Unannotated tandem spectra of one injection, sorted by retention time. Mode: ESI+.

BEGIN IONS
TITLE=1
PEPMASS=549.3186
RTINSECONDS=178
337.103 999
338.108 195
133.082 144
89.054 120
210.116 99
233.076 93
144.074 86
177.110 79
166.087 75
188.102 68
END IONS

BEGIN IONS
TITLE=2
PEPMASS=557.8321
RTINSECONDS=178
133.081 999
177.108 500
89.054 442
221.136 201
199.122 186
557.829 157
102.062 152
155.097 140
124.076 130
349.189 124
END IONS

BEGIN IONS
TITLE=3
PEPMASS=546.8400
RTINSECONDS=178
337.104 999
233.076 185
338.108 180
133.083 162
89.054 128
166.085 72
545.284 72
335.181 68
144.072 60
177.109 58
END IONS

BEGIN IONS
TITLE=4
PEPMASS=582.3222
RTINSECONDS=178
582.323 999
579.844 79
579.313 59
571.331 50
580.341 47
133.082 43
89.053 39
571.832 30
166.087 29
177.110 26
END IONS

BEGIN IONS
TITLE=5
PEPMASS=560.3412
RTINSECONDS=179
133.082 999
89.053 680
177.109 547
199.124 373
155.097 310
221.138 262
337.105 255
265.164 216
102.062 180
351.174 180
END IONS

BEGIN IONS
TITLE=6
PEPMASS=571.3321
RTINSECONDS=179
133.082 999
89.054 773
166.088 714
177.111 607
365.133 574
188.102 558
144.074 436
210.115 366
232.127 359
254.142 321
END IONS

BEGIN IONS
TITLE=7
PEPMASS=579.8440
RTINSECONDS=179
133.082 999
579.848 668
571.335 662
89.054 654
166.086 371
177.111 324
571.838 323
199.121 314
577.357 279
337.104 272
END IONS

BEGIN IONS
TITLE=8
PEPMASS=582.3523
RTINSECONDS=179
133.082 999
89.054 618
177.109 618
221.137 373
199.123 288
155.097 255
243.150 228
265.165 169
579.317 118
579.833 105
END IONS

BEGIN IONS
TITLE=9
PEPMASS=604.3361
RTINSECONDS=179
604.336 999
601.860 73
601.329 73
133.082 68
602.356 48
593.344 45
188.100 41
144.074 37
89.053 33
210.116 26
END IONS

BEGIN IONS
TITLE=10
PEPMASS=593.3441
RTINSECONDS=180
133.082 999
89.054 616
177.109 490
166.088 473
188.099 455
232.129 415
144.075 397
210.114 329
221.138 251
254.141 232
END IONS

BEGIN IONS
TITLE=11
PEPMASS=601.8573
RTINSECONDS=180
133.081 999
89.055 934
177.110 613
601.858 566
593.848 499
593.346 441
166.086 313
210.112 296
155.096 262
188.101 224
END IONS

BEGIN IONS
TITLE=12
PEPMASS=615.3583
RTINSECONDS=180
133.082 999
89.054 815
177.108 440
210.115 385
254.142 379
166.087 347
144.073 346
221.137 337
188.100 293
612.327 285
END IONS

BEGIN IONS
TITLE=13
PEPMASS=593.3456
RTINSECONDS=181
277.104 999
177.111 373
232.131 269
188.104 268
144.072 242
133.082 233
89.053 201
221.135 176
254.141 145
210.111 140
END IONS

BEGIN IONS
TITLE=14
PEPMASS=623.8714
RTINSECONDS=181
622.029 999
540.005 44
623.869 20
END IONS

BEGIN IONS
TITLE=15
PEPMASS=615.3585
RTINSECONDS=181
133.082 999
188.100 970
177.110 957
277.106 636
89.054 606
254.140 557
210.115 422
232.125 412
305.135 402
276.152 388
END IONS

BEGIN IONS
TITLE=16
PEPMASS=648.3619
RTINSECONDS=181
648.362 999
645.881 199
337.104 197
646.380 74
645.352 69
133.084 38
637.874 37
254.145 34
637.363 30
89.055 30
END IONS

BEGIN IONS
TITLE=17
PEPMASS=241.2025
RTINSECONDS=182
241.202 999
123.113 167
140.140 36
124.123 15
81.065 15
197.119 13
164.075 13
137.054 12
179.063 12
99.073 11
END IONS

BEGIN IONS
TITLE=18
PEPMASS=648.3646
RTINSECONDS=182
648.362 999
337.104 255
133.082 212
177.109 176
89.054 119
221.136 94
645.882 94
646.387 90
265.165 84
645.351 71
END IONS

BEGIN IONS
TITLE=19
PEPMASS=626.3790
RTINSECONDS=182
623.033 999
624.032 281
133.082 174
221.139 104
177.108 91
622.027 67
89.057 65
87.038 64
199.119 62
541.006 60
END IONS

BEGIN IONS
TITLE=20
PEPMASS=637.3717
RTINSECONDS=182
133.083 999
177.109 762
89.053 386
166.085 381
325.129 361
637.373 326
210.114 254
337.100 249
633.838 239
254.139 227
END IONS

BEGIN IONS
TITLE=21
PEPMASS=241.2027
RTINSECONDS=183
241.202 999
123.113 141
140.140 19
81.065 18
223.162 13
84.074 12
203.129 12
123.081 11
163.132 10
119.081 9
END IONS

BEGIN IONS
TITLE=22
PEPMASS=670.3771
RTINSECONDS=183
670.376 999
177.109 152
133.082 141
668.394 114
667.897 103
89.054 75
221.135 72
667.365 60
615.363 35
337.103 32
END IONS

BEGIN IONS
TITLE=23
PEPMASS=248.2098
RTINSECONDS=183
248.210 999
129.048 105
123.112 85
197.010 60
160.075 51
166.053 49
180.050 49
162.078 43
192.093 42
229.152 42
END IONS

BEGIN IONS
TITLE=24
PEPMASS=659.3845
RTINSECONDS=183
181.047 999
343.102 259
177.111 215
89.054 206
133.082 136
325.078 121
182.046 117
107.043 104
210.116 101
166.089 97
END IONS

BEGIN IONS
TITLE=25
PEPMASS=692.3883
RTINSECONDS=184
692.390 999
689.908 288
177.110 186
690.408 135
133.082 120
89.053 95
221.136 79
155.094 58
81.026 53
265.163 50
END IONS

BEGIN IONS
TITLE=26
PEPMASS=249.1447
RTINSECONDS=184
249.144 999
123.115 145
129.048 85
184.088 52
81.067 50
219.110 45
125.015 40
152.070 37
236.111 37
232.145 34
END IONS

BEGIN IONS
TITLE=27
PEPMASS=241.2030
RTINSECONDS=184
241.203 999
123.112 149
207.134 53
220.088 47
155.105 43
222.154 42
109.081 39
143.142 39
197.106 38
181.041 37
END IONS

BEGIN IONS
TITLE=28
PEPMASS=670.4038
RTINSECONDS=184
133.084 999
177.107 835
667.891 759
89.054 602
667.314 554
188.101 540
668.397 534
81.028 500
159.113 486
193.113 458
END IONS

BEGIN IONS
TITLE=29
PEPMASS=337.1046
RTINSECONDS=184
337.104 999
335.184 95
335.146 52
176.060 17
222.079 16
290.178 16
197.113 14
297.039 13
282.218 13
318.160 12
END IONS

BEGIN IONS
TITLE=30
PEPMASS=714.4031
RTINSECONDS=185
714.402 999
711.923 190
177.111 187
712.422 183
703.411 102
265.161 83
133.083 82
711.395 80
83.043 77
89.055 64
END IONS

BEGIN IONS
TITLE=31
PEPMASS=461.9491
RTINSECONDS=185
133.082 999
233.077 749
177.109 503
102.062 372
124.075 344
155.096 331
89.053 294
80.049 225
146.095 204
144.076 162
END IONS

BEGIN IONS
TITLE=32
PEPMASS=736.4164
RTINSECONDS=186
736.415 999
133.081 178
177.108 177
734.440 130
221.139 126
725.435 103
83.041 98
615.351 90
434.261 89
265.141 86
END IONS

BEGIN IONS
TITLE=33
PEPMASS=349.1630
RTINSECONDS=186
349.161 999
347.183 101
347.139 28
183.099 28
99.040 23
149.056 23
181.086 19
211.129 19
313.176 17
273.129 16
END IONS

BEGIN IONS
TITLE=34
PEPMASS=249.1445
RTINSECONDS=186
249.145 999
123.114 89
231.138 81
158.991 61
183.011 47
194.101 47
203.110 47
196.007 44
207.085 42
147.052 40
END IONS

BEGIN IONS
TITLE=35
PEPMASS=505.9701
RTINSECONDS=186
133.083 999
177.108 554
89.054 394
124.078 359
155.096 262
146.091 224
199.124 221
221.135 188
102.064 175
87.038 174
END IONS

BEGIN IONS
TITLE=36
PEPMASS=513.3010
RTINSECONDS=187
133.081 999
89.054 835
511.263 705
166.088 479
177.110 440
155.100 395
144.072 393
188.104 302
102.062 270
210.114 261
END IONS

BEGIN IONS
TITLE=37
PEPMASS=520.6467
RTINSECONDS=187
89.054 999
133.080 999
177.110 705
124.078 360
102.061 322
221.135 270
146.091 236
166.088 198
155.095 170
276.155 160
END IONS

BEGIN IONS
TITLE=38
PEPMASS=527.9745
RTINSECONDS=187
133.080 999
89.052 657
177.111 398
144.073 385
102.060 336
525.945 336
188.101 302
124.078 259
233.079 250
525.307 222
END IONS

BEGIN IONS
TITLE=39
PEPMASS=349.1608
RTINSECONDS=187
349.160 999
347.185 99
347.144 83
195.057 67
125.093 66
274.088 62
307.154 50
133.097 46
179.061 45
195.099 43
END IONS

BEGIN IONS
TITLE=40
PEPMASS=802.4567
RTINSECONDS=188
802.452 999
133.081 260
799.978 259
289.170 153
209.118 151
452.288 126
149.089 125
351.213 125
89.054 115
327.199 115
END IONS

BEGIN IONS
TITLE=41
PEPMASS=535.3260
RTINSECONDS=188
133.081 999
89.054 930
177.113 759
533.278 639
221.138 522
155.092 467
87.038 319
124.076 258
532.298 237
146.089 233
END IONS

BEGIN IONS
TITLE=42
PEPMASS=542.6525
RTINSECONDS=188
337.106 999
177.111 403
133.081 352
188.104 274
89.054 252
331.148 218
540.959 204
335.182 146
125.087 144
540.622 144
END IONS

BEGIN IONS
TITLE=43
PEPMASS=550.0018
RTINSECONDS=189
337.104 999
338.105 265
133.082 108
233.078 95
89.053 81
177.107 60
221.137 52
339.113 50
155.095 42
199.124 39
END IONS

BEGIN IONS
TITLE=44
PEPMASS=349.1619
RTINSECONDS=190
349.161 999
207.099 19
347.183 16
347.139 9
261.110 8
305.173 7
153.084 6
243.092 6
259.092 6
142.091 6
END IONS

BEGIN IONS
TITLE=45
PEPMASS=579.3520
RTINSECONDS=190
177.110 999
133.081 713
89.053 581
579.350 494
221.136 409
577.338 394
577.301 321
337.109 260
124.075 240
577.255 234
END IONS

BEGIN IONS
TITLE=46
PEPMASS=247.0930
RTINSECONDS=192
247.093 999
236.133 100
225.095 95
148.048 87
184.074 87
226.097 78
85.059 75
156.058 75
172.035 70
153.090 64
END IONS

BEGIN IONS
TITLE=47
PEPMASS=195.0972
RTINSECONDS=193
195.097 999
152.033 105
185.100 89
184.090 80
151.093 75
176.111 69
98.971 66
178.996 64
170.965 58
186.075 53
END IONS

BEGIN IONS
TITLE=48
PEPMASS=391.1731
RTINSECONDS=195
391.173 999
373.223 526
389.193 342
245.135 243
355.210 128
231.120 86
374.227 86
189.110 74
213.111 60
199.129 58
END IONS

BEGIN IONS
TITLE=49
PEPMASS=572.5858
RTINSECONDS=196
365.132 999
89.054 350
133.081 348
337.103 328
569.321 232
233.079 218
232.129 215
191.144 185
366.140 163
177.111 160
END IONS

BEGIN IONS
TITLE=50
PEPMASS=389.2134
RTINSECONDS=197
389.213 999
149.091 66
131.082 35
387.192 34
321.144 30
111.073 27
372.281 24
175.142 23
371.174 23
387.142 22
END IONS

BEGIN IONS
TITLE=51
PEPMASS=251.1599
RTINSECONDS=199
251.161 999
147.041 125
223.063 104
232.071 95
159.062 92
215.021 92
229.086 92
229.118 83
133.095 78
154.121 78
END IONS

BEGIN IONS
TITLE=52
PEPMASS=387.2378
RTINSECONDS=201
387.235 999
149.090 267
171.098 262
331.233 144
143.101 142
282.080 139
351.215 135
79.048 130
369.217 113
149.056 106
END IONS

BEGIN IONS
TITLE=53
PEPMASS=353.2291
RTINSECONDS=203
353.228 999
351.215 139
223.133 46
351.174 44
233.128 29
335.213 28
95.082 27
275.158 26
351.135 26
195.098 24
END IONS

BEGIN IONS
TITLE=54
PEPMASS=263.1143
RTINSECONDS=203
261.109 999
263.114 252
END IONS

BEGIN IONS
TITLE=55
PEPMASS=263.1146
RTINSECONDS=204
261.108 999
263.113 257
END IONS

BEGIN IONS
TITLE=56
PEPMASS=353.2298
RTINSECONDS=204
353.230 999
351.215 202
317.175 57
335.227 40
209.116 38
139.075 34
333.202 33
183.099 32
207.096 30
244.096 24
END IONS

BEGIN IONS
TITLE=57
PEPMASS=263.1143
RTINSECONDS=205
261.109 999
263.114 283
END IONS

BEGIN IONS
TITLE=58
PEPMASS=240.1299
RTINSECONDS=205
163.072 999
105.028 202
117.087 117
164.076 82
END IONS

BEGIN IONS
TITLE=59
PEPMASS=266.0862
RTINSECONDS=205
253.013 999
105.027 434
212.987 313
163.073 299
200.983 195
235.003 195
182.973 174
196.948 174
83.045 139
213.168 128
END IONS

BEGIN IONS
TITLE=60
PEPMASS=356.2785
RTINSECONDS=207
356.280 999
248.115 326
221.117 186
123.115 106
239.124 88
117.065 66
175.110 65
163.068 61
295.086 47
222.115 39
END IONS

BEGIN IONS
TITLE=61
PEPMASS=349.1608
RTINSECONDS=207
349.163 999
238.131 187
347.181 116
149.056 101
275.117 68
181.052 59
135.078 55
244.090 49
287.202 47
223.048 45
END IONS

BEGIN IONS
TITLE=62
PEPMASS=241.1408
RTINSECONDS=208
241.140 999
164.076 525
163.069 150
106.031 115
165.081 95
222.143 72
105.028 64
117.087 64
118.089 50
189.114 41
END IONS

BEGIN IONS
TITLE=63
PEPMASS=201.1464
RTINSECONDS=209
201.147 999
127.110 256
105.027 110
96.973 87
112.081 81
145.115 75
156.110 75
181.095 70
97.059 67
138.011 64
END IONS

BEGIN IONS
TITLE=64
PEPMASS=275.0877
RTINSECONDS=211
275.088 999
171.041 163
238.119 121
195.095 114
143.098 111
205.157 101
171.097 94
200.101 94
227.088 94
177.124 90
END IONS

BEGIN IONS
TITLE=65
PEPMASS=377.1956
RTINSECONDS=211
377.191 999
149.058 96
261.110 92
375.178 81
375.221 56
317.672 44
317.169 38
337.099 38
133.096 34
226.121 33
END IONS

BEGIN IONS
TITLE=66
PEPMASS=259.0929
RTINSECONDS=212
259.093 999
137.048 7
END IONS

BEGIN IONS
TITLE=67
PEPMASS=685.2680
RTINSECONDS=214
685.267 999
353.228 168
545.217 162
625.244 158
683.347 143
338.116 122
183.098 98
506.214 96
606.333 96
371.219 92
END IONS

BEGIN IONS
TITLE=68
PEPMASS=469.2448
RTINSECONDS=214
469.242 999
261.109 685
467.219 210
467.256 161
262.115 109
432.255 98
233.080 96
229.181 83
466.271 83
259.094 82
END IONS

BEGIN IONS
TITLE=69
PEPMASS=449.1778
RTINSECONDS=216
449.178 999
447.235 59
133.061 44
429.240 40
249.147 26
227.125 25
131.081 23
271.203 19
327.138 19
193.120 17
END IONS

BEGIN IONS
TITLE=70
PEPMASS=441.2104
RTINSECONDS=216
439.225 999
233.074 664
312.125 515
201.125 405
441.205 347
439.263 326
261.149 228
264.156 189
95.045 152
149.055 152
END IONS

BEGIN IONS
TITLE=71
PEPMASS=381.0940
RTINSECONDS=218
381.092 999
233.078 369
379.206 255
379.180 129
379.242 98
337.196 96
379.146 94
161.129 69
364.210 69
121.100 65
END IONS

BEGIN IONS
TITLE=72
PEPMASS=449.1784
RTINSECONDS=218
449.178 999
149.056 351
149.019 181
193.085 101
89.054 93
333.089 37
447.233 37
163.073 36
341.103 34
237.074 33
END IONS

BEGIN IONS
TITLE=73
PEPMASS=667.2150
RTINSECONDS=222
353.097 999
609.255 612
337.104 591
665.371 320
354.096 289
665.442 287
338.105 254
549.222 187
610.247 156
227.139 150
END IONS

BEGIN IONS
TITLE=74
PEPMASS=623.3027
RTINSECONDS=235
621.420 999
540.006 320
623.303 225
477.987 115
337.098 96
307.095 86
558.015 85
475.991 52
393.965 46
455.986 44
END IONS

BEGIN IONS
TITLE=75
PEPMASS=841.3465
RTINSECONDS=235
841.347 999
781.323 138
782.325 60
721.306 44
661.290 20
339.193 14
722.301 14
601.266 13
783.327 12
541.245 11
END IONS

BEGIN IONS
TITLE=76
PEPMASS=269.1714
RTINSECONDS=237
269.171 999
251.201 190
99.036 91
267.155 91
221.201 87
141.125 83
140.081 71
125.088 67
149.138 65
167.016 63
END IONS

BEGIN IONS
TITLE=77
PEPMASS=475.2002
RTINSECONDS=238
163.073 999
149.057 774
415.188 326
193.082 239
149.020 148
473.268 123
117.083 120
473.346 108
473.242 104
355.167 91
END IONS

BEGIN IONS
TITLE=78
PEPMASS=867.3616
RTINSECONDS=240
867.362 999
371.326 222
268.263 205
807.346 193
393.305 96
269.265 95
747.318 92
808.344 56
372.340 43
687.304 35
END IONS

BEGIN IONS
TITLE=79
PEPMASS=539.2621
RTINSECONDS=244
187.050 999
299.176 615
243.114 439
479.239 369
300.182 188
188.054 113
480.245 96
505.356 96
419.222 95
423.174 92
END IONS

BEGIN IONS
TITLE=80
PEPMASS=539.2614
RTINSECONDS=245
187.050 999
299.174 625
479.243 408
243.111 227
419.217 167
287.176 136
423.187 128
105.065 113
481.253 110
205.065 103
END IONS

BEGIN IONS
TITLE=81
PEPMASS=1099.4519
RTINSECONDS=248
1099.454 999
1039.436 72
1040.435 39
919.393 28
979.407 24
799.354 21
920.394 19
899.396 12
980.410 11
1041.451 11
END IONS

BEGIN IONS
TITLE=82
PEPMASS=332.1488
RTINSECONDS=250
149.056 999
150.059 113
105.028 28
END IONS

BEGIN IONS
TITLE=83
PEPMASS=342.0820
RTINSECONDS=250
149.056 999
283.026 879
105.028 820
238.998 229
342.085 214
265.015 206
340.108 177
163.070 151
240.231 137
212.983 107
END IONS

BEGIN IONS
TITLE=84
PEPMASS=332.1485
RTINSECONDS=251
149.056 999
269.265 186
150.059 89
268.262 72
105.028 65
330.319 55
270.268 34
END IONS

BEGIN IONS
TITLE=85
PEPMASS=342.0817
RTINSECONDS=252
149.058 999
105.029 957
283.025 946
163.073 407
342.083 251
340.115 189
240.229 175
265.015 139
150.058 125
281.025 107
END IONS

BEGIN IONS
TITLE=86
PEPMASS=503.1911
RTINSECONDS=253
149.056 999
193.084 184
337.126 105
293.102 93
150.060 77
105.027 38
END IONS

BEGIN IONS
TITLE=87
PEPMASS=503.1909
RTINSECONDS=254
149.056 999
193.084 180
337.129 102
150.059 101
293.101 86
194.088 28
294.110 25
338.132 23
105.028 21
163.072 20
END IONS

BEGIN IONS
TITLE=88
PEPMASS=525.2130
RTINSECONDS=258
525.209 999
305.098 103
409.124 70
523.315 36
410.130 36
261.109 35
403.175 30
522.350 21
523.144 16
157.082 14
END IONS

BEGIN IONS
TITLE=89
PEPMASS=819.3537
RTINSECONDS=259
819.353 999
759.332 147
815.474 44
817.304 37
761.336 33
760.338 32
700.307 32
377.220 31
401.202 29
646.415 27
END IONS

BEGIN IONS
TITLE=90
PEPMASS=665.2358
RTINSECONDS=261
351.120 999
337.105 510
352.125 236
338.107 129
353.126 50
663.432 27
335.120 25
355.148 25
END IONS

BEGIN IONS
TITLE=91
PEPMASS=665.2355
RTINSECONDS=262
351.120 999
337.104 732
352.122 230
663.429 215
338.105 192
355.152 77
663.252 50
335.123 40
663.327 37
353.127 36
END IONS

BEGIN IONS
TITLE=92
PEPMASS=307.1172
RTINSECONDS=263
291.194 999
149.057 492
305.149 168
193.123 158
165.090 152
263.201 137
81.063 129
209.090 100
179.104 84
292.200 82
END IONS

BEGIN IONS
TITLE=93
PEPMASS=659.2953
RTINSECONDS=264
345.180 999
346.183 218
337.105 161
338.110 55
347.178 43
289.113 24
END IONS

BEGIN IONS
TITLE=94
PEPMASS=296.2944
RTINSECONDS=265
296.295 999
279.227 102
249.220 66
277.215 54
259.203 41
173.125 36
151.110 32
81.063 30
149.127 27
126.041 25
END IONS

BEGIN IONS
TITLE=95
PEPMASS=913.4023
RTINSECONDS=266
913.403 999
853.392 93
295.166 80
910.522 67
911.528 65
415.215 64
476.232 57
793.361 56
337.235 46
227.126 44
END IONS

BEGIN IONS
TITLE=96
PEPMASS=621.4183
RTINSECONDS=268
621.418 999
540.007 313
558.017 75
475.994 73
477.993 64
331.953 55
365.138 52
393.966 45
455.985 44
351.962 43
END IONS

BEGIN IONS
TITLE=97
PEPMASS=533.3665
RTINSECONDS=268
533.365 999
362.127 406
503.139 71
163.073 49
363.130 37
531.354 24
504.143 20
364.123 17
521.136 9
301.106 9
END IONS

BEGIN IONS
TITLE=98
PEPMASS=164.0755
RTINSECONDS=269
105.028 999
164.076 331
106.033 101
END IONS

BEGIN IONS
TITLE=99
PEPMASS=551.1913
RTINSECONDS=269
149.056 999
193.084 330
150.059 93
341.104 63
194.087 52
105.028 29
385.126 20
END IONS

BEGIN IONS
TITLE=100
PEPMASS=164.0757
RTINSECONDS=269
105.028 999
164.075 468
106.031 145
END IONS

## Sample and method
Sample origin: Homo sapiens
MS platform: maXis
Material: skin
Clinical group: healthy
Data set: DrugMetabolism
